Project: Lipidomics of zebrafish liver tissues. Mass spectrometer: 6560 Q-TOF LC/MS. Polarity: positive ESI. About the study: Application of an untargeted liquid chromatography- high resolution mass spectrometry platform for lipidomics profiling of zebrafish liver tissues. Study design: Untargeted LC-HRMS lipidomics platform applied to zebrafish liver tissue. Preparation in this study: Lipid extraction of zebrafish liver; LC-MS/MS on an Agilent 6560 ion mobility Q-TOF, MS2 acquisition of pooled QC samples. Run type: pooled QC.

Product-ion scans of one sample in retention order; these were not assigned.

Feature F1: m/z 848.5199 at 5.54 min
strong (>30%): 848.518
medium (5-30%): 270.314 550.017 830.562
weak (<5%): 221.132 522.138 591.181

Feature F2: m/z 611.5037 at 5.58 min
strong (>30%): 223.062 281.051 297.079 355.068
medium (5-30%): 71.083 73.046 91.054 93.067 123.113 149.043 326.960 327.290 330.852 341.019 371.096 386.112 400.984 415.038 428.118 474.994 489.050
weak (<5%): 501.021

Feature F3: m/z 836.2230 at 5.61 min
strong (>30%): 147.063 184.073 221.082 281.050 297.087 355.070 371.098 445.121 499.298
medium (5-30%): 85.097 149.045 245.223 398.263 429.084 478.225 504.114 564.067 576.503 614.124 638.098 651.530 818.573

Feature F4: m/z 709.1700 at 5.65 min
strong (>30%): 709.165
medium (5-30%): 291.109 342.019 343.012 345.010 358.072 360.072 433.099 456.830
weak (<5%): 300.076 431.095

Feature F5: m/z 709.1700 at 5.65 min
strong (>30%): 709.163
medium (5-30%): 69.045 175.111 299.079 344.015 373.100 449.121 676.177
weak (<5%): 344.058 545.161 675.468 692.566

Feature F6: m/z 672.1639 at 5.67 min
strong (>30%): 355.066 371.097 415.031 441.295 563.071 565.116
medium (5-30%): 133.083 209.044 266.992 281.047 297.078 302.151 341.012 341.053 356.079 357.074 373.090 400.986 430.076 445.113 565.079 653.147

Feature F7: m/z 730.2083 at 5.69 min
strong (>30%): 147.061 209.009 221.083 266.996 281.040 341.017 355.066 401.982 415.034 489.049 549.026 563.071 564.069 625.024
medium (5-30%): 73.044 131.049 135.000 223.061 417.036 460.950 476.000 490.048

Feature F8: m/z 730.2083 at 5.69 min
strong (>30%): 429.084 563.073 653.122
medium (5-30%): 147.061 221.080 225.038 281.047 341.014 357.045 373.184 399.082 400.980 415.037 431.072 489.049 491.042 514.283 549.023 550.028 637.085 638.085 730.214

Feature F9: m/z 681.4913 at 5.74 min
strong (>30%): 681.491
medium (5-30%): 91.053 277.105 297.076 425.149 440.789 563.078 622.206

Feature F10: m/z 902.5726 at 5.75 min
strong (>30%): 69.044 625.520 626.520
medium (5-30%): 333.779 341.246 341.308 427.203
weak (<5%): 885.688

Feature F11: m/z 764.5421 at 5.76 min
strong (>30%): 764.543
medium (5-30%): 176.992 315.097 323.290 489.051 499.297 565.071 575.511 611.276 730.150
weak (<5%): 168.108 465.256 701.151

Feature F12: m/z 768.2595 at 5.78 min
strong (>30%): 100.111
medium (5-30%): 177.110 341.154 476.996 624.495 648.484 751.413 768.255
weak (<5%): 307.258 503.077 733.239

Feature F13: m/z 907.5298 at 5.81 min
strong (>30%): 283.017 907.526
medium (5-30%): 323.140 341.306 425.146 625.522 626.521 647.499 826.142 826.536
weak (<5%): 361.355 492.815 730.455

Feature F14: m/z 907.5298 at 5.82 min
strong (>30%): 907.530
medium (5-30%): 128.953 355.065 493.806 625.524 647.494 793.402
weak (<5%): 283.021 415.036 608.405 717.093 825.525 826.643

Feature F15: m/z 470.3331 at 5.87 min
strong (>30%): 470.335
medium (5-30%): 413.155 415.307

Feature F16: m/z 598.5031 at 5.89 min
strong (>30%): 100.111
medium (5-30%): 188.963 304.230
weak (<5%): 521.528 539.423

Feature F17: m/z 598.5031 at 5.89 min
strong (>30%): 100.112 509.242
medium (5-30%): 229.143 299.197 359.068 419.027 491.052 508.064
weak (<5%): 399.126 433.071

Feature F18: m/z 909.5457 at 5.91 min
strong (>30%): 283.019 909.547
medium (5-30%): 221.085 355.067 637.095 649.519 827.538
weak (<5%): 83.083 113.061 235.986 281.049 284.023 309.270 353.218 429.093 605.306 627.528 640.068 650.516 684.105 770.558 828.526

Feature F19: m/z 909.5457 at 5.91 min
strong (>30%): 909.546
medium (5-30%): 355.069 429.087 827.531
weak (<5%): 203.047 283.017 295.099 443.248 445.121 489.055 503.103 627.542 649.511 653.121 667.532 711.115 727.139 784.900 859.139 873.213 875.187

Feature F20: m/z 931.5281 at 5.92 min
strong (>30%): 931.526
medium (5-30%): 147.069 281.247 286.992 356.065 358.074 374.098 433.084 521.133 581.127
weak (<5%): 297.082 359.062 375.092 385.221 413.325 429.092 432.086 436.082 522.129 597.928 850.517 897.212

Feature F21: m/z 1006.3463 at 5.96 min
strong (>30%): 100.111
medium (5-30%): 101.115 870.525
weak (<5%): 233.225 296.266 537.011 575.393 765.438

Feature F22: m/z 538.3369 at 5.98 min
strong (>30%): 191.104 281.173
medium (5-30%): 135.080 191.000 209.115 343.141 521.531

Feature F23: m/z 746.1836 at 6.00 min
strong (>30%): 90.073 281.051 295.101 355.069 371.100 372.105 429.086 430.090 431.086 505.085
medium (5-30%): 221.085 311.288 341.011 356.071 357.073 373.101 445.115 489.052 637.082 639.084 669.166 746.183

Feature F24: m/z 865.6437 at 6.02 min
strong (>30%): 865.644
medium (5-30%): 89.059 311.182 397.115 489.063 489.267 610.978 772.074 788.115 789.100 807.555
weak (<5%): 101.115 227.162 357.071 474.994 510.198 625.419 699.040 723.802 773.070 836.520 862.422

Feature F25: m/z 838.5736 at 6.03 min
strong (>30%): 184.068 653.549 780.551
medium (5-30%): 88.037 131.081 133.082 341.301 434.039 521.834 528.294 589.324 651.529 697.516 698.520 781.560
weak (<5%): 117.064 298.270 462.954 654.552 702.046 743.449 779.455

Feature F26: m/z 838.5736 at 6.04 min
strong (>30%): 780.552
medium (5-30%): 184.069 653.539 697.509 781.556
weak (<5%): 371.097 654.548 668.846

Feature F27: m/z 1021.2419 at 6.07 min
strong (>30%): 117.090 139.071 227.082 283.260 1021.243
medium (5-30%): 89.058 311.298 565.430 620.475 755.463 802.527 854.549 878.554 936.527 1001.445

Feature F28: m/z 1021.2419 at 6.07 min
strong (>30%): 328.292 1021.242
medium (5-30%): 177.110 413.247 449.106 802.530 978.192

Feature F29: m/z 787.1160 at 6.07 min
strong (>30%): 73.025 89.060 137.058 177.108 187.074 227.108 255.231 256.232 258.238 283.021 283.260 343.019 355.066 356.070 363.784 489.055 647.498
medium (5-30%): 165.122 169.989 281.049 651.151 728.460

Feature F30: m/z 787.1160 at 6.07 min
strong (>30%): 255.231 257.236 343.018 355.065 363.793 475.006 489.050 579.104 621.117 647.501 651.146 771.074
medium (5-30%): 99.079 256.227 490.064 637.089 705.095 711.204

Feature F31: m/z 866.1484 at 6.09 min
strong (>30%): 101.059 184.072 355.059 565.072 610.979 789.108 799.210 807.565 808.574 848.186 866.143
medium (5-30%): 357.077 633.199 680.474 697.056 736.528 773.082 802.521 828.557 854.569

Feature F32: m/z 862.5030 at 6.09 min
strong (>30%): 862.498
medium (5-30%): 446.119 487.198 546.285 639.091 722.971 778.533 780.540 802.537 803.563 804.541
weak (<5%): 356.073 552.009 712.102 805.546

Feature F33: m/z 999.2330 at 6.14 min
strong (>30%): 281.052 355.069 356.071 371.101 429.087 430.088 445.120
medium (5-30%): 89.061 221.085 223.063 224.068 296.106 297.083 329.168 341.015 357.068 372.104 373.099 446.118 503.102 504.110 520.140

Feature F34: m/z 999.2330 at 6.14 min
strong (>30%): 355.070 356.070 371.101 372.102 429.090 430.089 445.118 446.119 964.250
medium (5-30%): 223.062 281.052 282.048 297.081 341.015 357.067 373.100 431.089 503.108 504.109 519.138 520.138 965.247

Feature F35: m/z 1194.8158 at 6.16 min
strong (>30%): 897.448 1194.815
medium (5-30%): 260.170 389.387 563.233 620.287 729.290 731.416 770.465 778.531 781.719 785.354 787.478 841.411 949.402 1116.665

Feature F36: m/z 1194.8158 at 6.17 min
strong (>30%): 828.550 1194.822
medium (5-30%): 785.349 829.549 843.540 1080.510 1176.472

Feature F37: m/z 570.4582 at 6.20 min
strong (>30%): 371.227 570.453
medium (5-30%): 91.053 187.108 283.279 355.066 553.014

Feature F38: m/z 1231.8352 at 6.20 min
strong (>30%): 828.551 829.553
medium (5-30%): 769.478 770.482 830.561
weak (<5%): 86.095 625.508 646.489 820.573 831.550 891.656

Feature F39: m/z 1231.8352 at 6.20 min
strong (>30%): 828.552 829.551
medium (5-30%): 830.560
weak (<5%): 769.477

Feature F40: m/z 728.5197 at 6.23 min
strong (>30%): 209.131 397.111 490.051 669.446 728.519
medium (5-30%): 184.072 355.067 547.132 565.043 587.507 609.109 670.453

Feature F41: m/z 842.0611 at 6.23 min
strong (>30%): 86.096 645.487 671.499 769.480 795.492 828.554 829.556
medium (5-30%): 146.984 175.149 646.486 672.505 680.599 760.630 770.478 796.494 797.495 829.185 830.568
weak (<5%): 358.073 522.305 655.555 783.566

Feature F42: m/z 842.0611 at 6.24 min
strong (>30%): 828.552 829.553
medium (5-30%): 646.489 671.494 760.632 769.475 770.479 771.489 795.499 796.499 830.563 831.551
weak (<5%): 623.495 645.479 673.507 761.827

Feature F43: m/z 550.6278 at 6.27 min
strong (>30%): 135.114 550.630
medium (5-30%): 71.086 95.083 123.078 151.063 534.968
weak (<5%): 334.333

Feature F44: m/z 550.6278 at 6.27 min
strong (>30%): 550.629
medium (5-30%): 550.246 550.336 550.416
weak (<5%): 551.117

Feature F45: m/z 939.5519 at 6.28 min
strong (>30%): 939.546
medium (5-30%): 87.098 400.988 415.041 416.035 504.109 549.030 551.018 624.129 639.550 683.003 699.041 784.580 798.496 833.134 854.814 857.587 858.580 862.122 863.123 870.537 885.788

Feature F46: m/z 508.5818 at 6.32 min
strong (>30%): 508.578
medium (5-30%): 73.064 97.098 209.119 217.195 226.250 251.161
weak (<5%): 108.050 135.081

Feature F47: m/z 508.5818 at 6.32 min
strong (>30%): 251.166 508.583
medium (5-30%): 209.116
weak (<5%): 85.101 238.103 252.176 281.177

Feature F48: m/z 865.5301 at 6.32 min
strong (>30%): 184.072 780.555
medium (5-30%): 221.083 238.076 356.075 357.072 372.098 373.093 400.981 506.088 509.086 520.948 597.485 657.124 721.480 748.493 781.545 783.550 807.580 808.494 808.587 865.528

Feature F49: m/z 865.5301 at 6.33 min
strong (>30%): 865.529
medium (5-30%): 281.048 296.101 309.187 355.067 780.556 807.568
weak (<5%): 221.084 297.081 313.091 356.074 446.127 447.122 489.063 639.089 640.094 715.086 751.911 760.573 808.586 831.219 855.575

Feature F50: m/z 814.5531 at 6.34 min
strong (>30%): 309.276 310.281 755.499 814.563
medium (5-30%): 69.069 73.066 164.005 222.054 264.264 277.107 292.270 340.289 401.987 460.947 609.522 610.484 673.508 756.504 771.491 773.005 775.590 796.575

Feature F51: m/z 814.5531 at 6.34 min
strong (>30%): 89.060 184.074 239.162 297.082 321.238 355.071 371.097 535.974 549.016 634.610 673.504 698.332 755.495 757.633 776.598 806.559
medium (5-30%): 356.070 395.148

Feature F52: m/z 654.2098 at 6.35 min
strong (>30%): 281.053 341.019 400.986 415.039 489.060
medium (5-30%): 177.113 221.086 223.062 264.267 282.053 297.081 326.976 339.292 355.072 356.069 356.356 416.037 431.061 490.060 505.084 547.134
weak (<5%): 342.011

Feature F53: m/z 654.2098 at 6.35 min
strong (>30%): 355.070 415.040 489.054 505.087
medium (5-30%): 283.155 283.260 297.084 309.235 356.068 401.991 431.067 473.119 490.056 506.093 541.174 563.065 577.132 619.535 637.180
weak (<5%): 439.918 575.812 578.576

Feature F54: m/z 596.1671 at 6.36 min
strong (>30%): 81.070 281.050 355.071
medium (5-30%): 73.047 147.069 195.126 207.099 221.086 267.002 282.056 326.970 334.072 339.040 357.067 400.981 402.983 415.040 453.397 477.391 489.061 596.160
weak (<5%): 341.015

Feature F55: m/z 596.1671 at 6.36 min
strong (>30%): 355.073 596.174
medium (5-30%): 219.103 221.083 329.287 356.071 453.384 460.390 463.373 470.416 489.055 505.103 577.120 578.125
weak (<5%): 355.029 400.989

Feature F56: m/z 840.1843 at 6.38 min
strong (>30%): 840.173
medium (5-30%): 146.981 357.066 358.067 375.100 431.081 780.548 781.516 789.522
weak (<5%): 162.959 224.063 227.060 284.048 285.050 299.084 344.024 373.104 432.083 433.092 449.120 451.111 657.528

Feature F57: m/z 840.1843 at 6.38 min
strong (>30%): 840.177
medium (5-30%): 146.981 302.076 373.100 375.092 376.095
weak (<5%): 285.049 300.087 355.059 360.069 372.100 374.099 417.036 419.043 434.076 445.122 447.120 448.116 449.113 699.541 780.548 781.515

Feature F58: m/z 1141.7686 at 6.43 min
strong (>30%): 850.667 977.509 1141.771
medium (5-30%): 395.227 497.171 592.330 603.107 780.561 787.504 843.560 917.570
weak (<5%): 400.984

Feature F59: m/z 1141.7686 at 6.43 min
strong (>30%): 1141.774
medium (5-30%): 451.045 526.429 850.679 1132.034
weak (<5%): 883.155

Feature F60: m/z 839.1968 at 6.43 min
strong (>30%): 186.079 357.067 371.102 375.092 493.078 781.539
medium (5-30%): 181.058 184.072 266.992 298.079 449.114 654.544 675.086 716.121 757.546

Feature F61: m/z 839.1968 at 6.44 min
strong (>30%): 355.073 374.096 375.090 431.089 434.081 448.112 449.118 694.544
medium (5-30%): 298.076 360.058 373.090 433.073 507.081 716.088 761.868 806.563

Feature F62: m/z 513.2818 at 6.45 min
strong (>30%): 513.281
medium (5-30%): 91.051 150.014
weak (<5%): 74.420

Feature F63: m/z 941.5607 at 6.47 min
strong (>30%): 357.060 797.513 856.584
medium (5-30%): 86.096 223.086 283.046 355.065 372.105 387.112 432.083 445.114 448.108 520.134 625.038 673.512 676.514 799.528 857.073 857.587 858.591 883.612 941.567
